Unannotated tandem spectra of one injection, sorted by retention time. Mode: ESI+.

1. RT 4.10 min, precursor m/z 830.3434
124.076 | 4; 180.103 | 100; 181.106 | 11; 301.155 | 3; 303.171 | 95; 304.174 | 20; 391.097 | 4; 403.096 | 17; 404.100 | 3; 528.181 | 16; 529.183 | 6

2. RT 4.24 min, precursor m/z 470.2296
84.082 | 4; 107.085 | 3; 111.118 | 3; 124.075 | 3; 125.096 | 3; 166.087 | 10; 180.102 | 7; 289.156 | 5; 343.165 | 17; 344.169 | 7; 345.144 | 100; 346.148 | 19

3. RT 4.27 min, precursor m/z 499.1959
98.097 | 8; 166.085 | 22; 180.105 | 6; 185.132 | 8; 198.966 | 50; 217.170 | 8; 227.180 | 31; 228.183 | 7; 242.955 | 22; 245.165 | 23; 273.162 | 21; 289.154 | 6; 295.135 | 7; 307.205 | 6; 327.086 | 50; 328.092 | 7; 343.166 | 8; 345.147 | 8; 351.198 | 12; 352.198 | 6; 361.181 | 6; 363.158 | 6; 369.059 | 17; 369.203 | 8; 371.076 | 70; 372.081 | 9; 497.179 | 73; 499.195 | 100

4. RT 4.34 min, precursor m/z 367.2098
119.086 | 5; 145.105 | 5; 162.092 | 6; 164.071 | 5; 166.086 | 10; 232.096 | 6; 303.103 | 5; 339.138 | 10; 343.165 | 10; 344.170 | 9; 367.209 | 100

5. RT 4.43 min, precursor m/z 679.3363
166.087 | 22; 192.103 | 92; 193.108 | 13; 204.102 | 27; 208.098 | 50; 220.098 | 12; 264.088 | 18; 266.103 | 100; 291.172 | 12; 301.156 | 43; 317.187 | 22; 331.165 | 35; 343.166 | 91; 344.173 | 23; 367.166 | 11; 373.175 | 14; 383.159 | 17; 389.171 | 24; 391.185 | 24; 429.169 | 21; 467.241 | 15; 468.248 | 13; 492.253 | 23; 520.244 | 12; 538.256 | 21; 554.251 | 15; 556.264 | 28; 591.320 | 19

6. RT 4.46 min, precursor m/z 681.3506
166.087 | 17; 192.103 | 100; 193.106 | 16; 204.102 | 11; 208.098 | 20; 220.097 | 11; 248.092 | 13; 264.086 | 20; 266.102 | 35; 291.171 | 9; 301.155 | 44; 317.187 | 23; 327.171 | 10; 331.166 | 17; 343.166 | 53; 344.172 | 14; 389.172 | 28; 391.185 | 11; 395.162 | 14; 411.157 | 7; 429.167 | 13; 492.249 | 12; 520.243 | 12; 538.252 | 9; 554.248 | 11; 556.262 | 10; 559.255 | 12; 591.319 | 10

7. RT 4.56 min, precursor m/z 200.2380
116.144 | 20; 200.238 | 100

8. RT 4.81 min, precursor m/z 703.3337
290.103 | 6; 343.167 | 18; 344.169 | 4; 381.145 | 15; 382.150 | 3; 411.155 | 6; 453.166 | 43; 454.173 | 37; 455.180 | 46; 456.185 | 12; 578.250 | 100; 579.253 | 48; 580.261 | 13; 581.265 | 4; 591.317 | 15; 592.321 | 6; 703.333 | 40

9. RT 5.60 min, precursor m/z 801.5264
411.251 | 100; 412.255 | 24; 413.269 | 17; 414.273 | 5

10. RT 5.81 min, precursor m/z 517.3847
124.039 | 2; 161.138 | 2; 194.126 | 1; 277.178 | 1; 357.280 | 1; 395.227 | 4; 413.235 | 7; 414.240 | 2; 415.284 | 3; 416.290 | 1; 431.247 | 38; 432.251 | 8; 449.261 | 24; 450.264 | 6; 451.262 | 1; 467.266 | 5; 485.362 | 2; 487.376 | 12; 488.381 | 4; 499.373 | 1; 514.327 | 3; 515.368 | 17; 517.385 | 100

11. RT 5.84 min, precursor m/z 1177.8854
339.269 | 14; 340.272 | 3; 357.280 | 100; 358.283 | 56; 359.286 | 7; 375.290 | 40; 376.293 | 11; 393.300 | 4; 767.581 | 7; 768.585 | 4; 785.592 | 29; 786.595 | 18; 787.599 | 5

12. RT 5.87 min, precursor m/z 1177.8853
339.269 | 10; 357.280 | 100; 358.283 | 40; 359.286 | 5; 375.290 | 28; 376.293 | 7; 393.300 | 3; 767.581 | 5; 785.592 | 24; 786.595 | 13; 787.599 | 3

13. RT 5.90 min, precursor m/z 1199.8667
413.267 | 13; 414.271 | 3; 415.283 | 100; 416.287 | 25; 417.289 | 4; 433.293 | 7; 807.574 | 13; 808.576 | 7

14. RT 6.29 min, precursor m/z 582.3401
142.939 | 4; 149.133 | 5; 162.056 | 100; 163.058 | 9; 190.050 | 46; 191.054 | 8; 201.164 | 3; 208.061 | 64; 209.065 | 8; 311.193 | 13; 329.203 | 6; 357.279 | 10; 358.280 | 5; 558.011 | 4

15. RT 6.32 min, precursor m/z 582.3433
142.939 | 3; 162.056 | 100; 163.059 | 11; 190.050 | 36; 191.056 | 4; 208.061 | 57; 209.063 | 6; 357.280 | 10; 358.282 | 6

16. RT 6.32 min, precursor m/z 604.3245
121.103 | 4; 135.121 | 4; 217.193 | 4; 230.043 | 100; 231.047 | 7; 259.212 | 4; 277.218 | 15; 295.227 | 5; 299.143 | 3; 397.274 | 8; 529.418 | 3; 547.427 | 6; 604.327 | 44

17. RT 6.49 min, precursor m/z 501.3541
397.171 | 2; 413.241 | 3; 465.247 | 2; 499.297 | 4; 499.375 | 19; 501.356 | 100

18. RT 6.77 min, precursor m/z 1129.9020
195.139 | 3; 323.275 | 5; 341.285 | 14; 342.288 | 3; 359.295 | 100; 360.299 | 26; 361.302 | 3

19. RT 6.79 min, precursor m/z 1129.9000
149.133 | 3; 163.149 | 3; 195.139 | 3; 263.202 | 3; 323.274 | 5; 341.285 | 14; 342.289 | 3; 357.280 | 3; 359.295 | 100; 360.299 | 26; 361.302 | 4

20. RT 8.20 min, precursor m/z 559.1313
128.953 | 2; 223.066 | 3; 225.060 | 2; 267.001 | 2; 281.053 | 2; 282.048 | 2; 283.048 | 2; 299.062 | 2; 300.067 | 2; 357.066 | 3; 358.069 | 2; 373.100 | 2; 559.130 | 100

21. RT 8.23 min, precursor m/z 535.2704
223.067 | 4; 266.999 | 4; 281.053 | 4; 282.286 | 2; 355.071 | 4; 356.064 | 2; 433.200 | 2; 434.247 | 2; 435.227 | 2; 435.264 | 4; 447.220 | 9; 463.280 | 2; 506.231 | 3; 507.274 | 10; 508.283 | 3; 509.286 | 2; 535.271 | 100

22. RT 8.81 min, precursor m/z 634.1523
184.889 | 6; 333.119 | 100; 334.126 | 19; 345.119 | 48; 634.149 | 82

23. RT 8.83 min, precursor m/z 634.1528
284.814 | 10; 333.121 | 48; 334.122 | 9; 345.115 | 12; 634.150 | 100

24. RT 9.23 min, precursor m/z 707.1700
184.891 | 1; 223.066 | 2; 225.050 | 1; 266.996 | 1; 281.051 | 2; 285.012 | 1; 286.010 | 1; 299.061 | 1; 301.059 | 1; 341.016 | 2; 342.020 | 1; 355.069 | 3; 356.073 | 3; 357.070 | 3; 358.076 | 1; 359.030 | 1; 360.028 | 1; 361.022 | 1; 373.094 | 1; 401.304 | 3; 427.320 | 3; 428.319 | 1; 430.098 | 1; 431.089 | 3; 707.169 | 100

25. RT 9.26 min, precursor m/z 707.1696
147.068 | 1; 184.887 | 1; 223.058 | 1; 224.062 | 1; 225.060 | 2; 266.997 | 1; 268.994 | 1; 281.054 | 1; 282.052 | 1; 283.051 | 1; 285.009 | 1; 287.012 | 1; 300.063 | 1; 301.068 | 2; 342.026 | 1; 343.015 | 2; 355.068 | 4; 356.071 | 4; 357.069 | 4; 358.068 | 1; 359.027 | 1; 359.063 | 1; 360.031 | 2; 361.024 | 2; 401.302 | 1; 427.318 | 1; 431.085 | 1; 707.169 | 100

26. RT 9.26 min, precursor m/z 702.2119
184.887 | 7; 207.032 | 15; 223.065 | 32; 224.065 | 9; 225.040 | 12; 267.000 | 23; 268.003 | 10; 281.051 | 24; 285.011 | 25; 286.007 | 7; 297.084 | 9; 299.062 | 24; 300.066 | 7; 301.057 | 8; 341.018 | 24; 342.016 | 12; 343.015 | 7; 355.070 | 100; 356.070 | 29; 357.066 | 23; 359.028 | 23; 360.032 | 13; 371.101 | 25; 372.100 | 7; 373.082 | 7; 429.085 | 15; 430.092 | 9; 658.482 | 10

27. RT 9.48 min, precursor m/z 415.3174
80.949 | 4; 177.089 | 5; 184.889 | 13; 415.315 | 100

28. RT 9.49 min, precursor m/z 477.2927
80.948 | 7; 121.014 | 4; 147.115 | 8; 184.888 | 7; 251.049 | 7; 253.043 | 100; 254.046 | 22; 272.057 | 6; 309.105 | 70; 310.111 | 10; 363.177 | 4; 365.166 | 35; 366.175 | 6; 416.318 | 5; 461.258 | 6

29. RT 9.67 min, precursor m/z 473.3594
102.976 | 5; 120.987 | 28; 251.052 | 6; 253.045 | 7; 307.118 | 6; 427.353 | 9; 428.360 | 5; 471.330 | 6; 473.359 | 100

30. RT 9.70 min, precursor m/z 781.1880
223.063 | 3; 224.066 | 1; 225.046 | 1; 267.002 | 1; 268.997 | 1; 281.050 | 3; 282.052 | 1; 283.050 | 2; 285.009 | 1; 286.010 | 1; 299.066 | 3; 300.067 | 1; 301.060 | 2; 341.022 | 2; 343.015 | 2; 355.071 | 7; 356.073 | 6; 357.070 | 7; 358.069 | 2; 359.026 | 2; 360.031 | 1; 361.026 | 2; 371.100 | 3; 372.102 | 3; 373.099 | 2; 430.090 | 2; 431.091 | 2; 781.187 | 100

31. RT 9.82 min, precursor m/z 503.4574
184.890 | 11; 332.093 | 6; 501.380 | 5; 503.457 | 100

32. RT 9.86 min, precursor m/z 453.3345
184.890 | 7; 187.037 | 100; 188.042 | 16; 216.923 | 3; 453.336 | 15

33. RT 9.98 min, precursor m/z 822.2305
117.092 | 7; 443.348 | 16; 444.348 | 7; 467.305 | 6; 820.042 | 8; 820.298 | 9; 820.550 | 10; 822.231 | 100

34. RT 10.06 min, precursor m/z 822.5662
216.919 | 5; 226.950 | 4; 409.769 | 3; 554.361 | 4; 651.564 | 2; 820.300 | 5; 820.546 | 4; 820.788 | 3; 821.042 | 3; 822.564 | 100

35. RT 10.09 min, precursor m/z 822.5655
158.964 | 3; 184.889 | 4; 226.958 | 3; 699.497 | 4; 795.537 | 3; 819.556 | 3; 820.051 | 5; 820.300 | 7; 820.553 | 6; 820.799 | 6; 822.566 | 100

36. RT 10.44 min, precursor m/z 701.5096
327.229 | 6; 419.253 | 100; 420.259 | 27; 421.259 | 5; 645.371 | 7; 699.499 | 8; 701.507 | 23

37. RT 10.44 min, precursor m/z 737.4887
82.945 | 7; 216.926 | 8; 226.953 | 6; 327.227 | 5; 397.272 | 13; 398.269 | 5; 419.255 | 100; 420.255 | 36; 679.533 | 26; 680.531 | 12; 699.493 | 25; 700.499 | 15; 701.510 | 66; 702.513 | 23; 703.507 | 9; 718.238 | 4; 735.481 | 7

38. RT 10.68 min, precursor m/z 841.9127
216.922 | 6; 218.920 | 4; 362.922 | 4; 679.523 | 5; 823.814 | 3; 841.917 | 100

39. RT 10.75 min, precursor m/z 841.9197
216.922 | 4; 226.953 | 4; 679.528 | 18; 680.534 | 4; 702.520 | 10; 703.511 | 5; 771.499 | 5; 841.917 | 100

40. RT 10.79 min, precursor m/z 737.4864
80.951 | 6; 82.946 | 4; 419.253 | 13; 420.257 | 6; 653.520 | 5; 675.490 | 18; 676.500 | 16; 677.502 | 7; 679.528 | 21; 680.538 | 7; 701.510 | 100; 702.510 | 59; 703.513 | 10; 734.460 | 5; 735.474 | 6; 735.831 | 4; 737.485 | 9

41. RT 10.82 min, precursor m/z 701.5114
226.950 | 7; 299.067 | 3; 327.235 | 5; 341.025 | 3; 355.064 | 3; 419.254 | 42; 420.256 | 9; 701.509 | 100

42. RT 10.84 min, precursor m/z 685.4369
685.436 | 100

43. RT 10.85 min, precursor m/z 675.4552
325.213 | 41; 326.216 | 12; 327.229 | 58; 328.230 | 9; 495.264 | 8; 551.330 | 7; 607.387 | 6; 607.468 | 100; 608.471 | 26; 609.469 | 16; 620.523 | 3; 673.459 | 6; 673.953 | 8

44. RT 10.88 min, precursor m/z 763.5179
101.072 | 100; 102.074 | 6; 226.954 | 9; 419.253 | 4; 701.516 | 18; 702.508 | 17; 703.512 | 5; 722.239 | 4; 736.513 | 4; 760.470 | 6

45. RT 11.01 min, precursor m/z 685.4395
90.978 | 7; 158.964 | 3; 569.451 | 5; 615.497 | 100; 616.499 | 41; 617.505 | 10; 685.435 | 67

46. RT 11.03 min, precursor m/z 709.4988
641.513 | 100; 642.516 | 46; 643.522 | 11; 707.173 | 7

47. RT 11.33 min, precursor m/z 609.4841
327.228 | 100; 328.232 | 21; 609.484 | 40

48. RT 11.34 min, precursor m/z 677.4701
327.229 | 95; 328.233 | 15; 609.483 | 100; 610.488 | 53; 611.489 | 11

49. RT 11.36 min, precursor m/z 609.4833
327.228 | 100; 328.231 | 19; 609.483 | 41

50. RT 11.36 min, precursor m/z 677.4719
327.229 | 100; 328.231 | 23; 329.235 | 3; 609.483 | 94; 610.487 | 42; 611.491 | 7

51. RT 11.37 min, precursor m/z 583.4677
282.279 | 12; 283.293 | 5; 299.307 | 8; 301.211 | 54; 302.215 | 13; 327.228 | 100; 328.230 | 17; 581.285 | 5; 581.367 | 13; 583.469 | 59

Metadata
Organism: Homo sapiens
Instrument: maXis
Preparation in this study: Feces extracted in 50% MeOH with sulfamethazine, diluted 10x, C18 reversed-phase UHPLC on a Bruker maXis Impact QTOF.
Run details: extract: 50% methanol; treatment: no buffer; material: feces; method: C18 RP-UHPLC, Bruker maXis Impact; clinical group: HIV infection with opioid and methamphetamine addiction
Title: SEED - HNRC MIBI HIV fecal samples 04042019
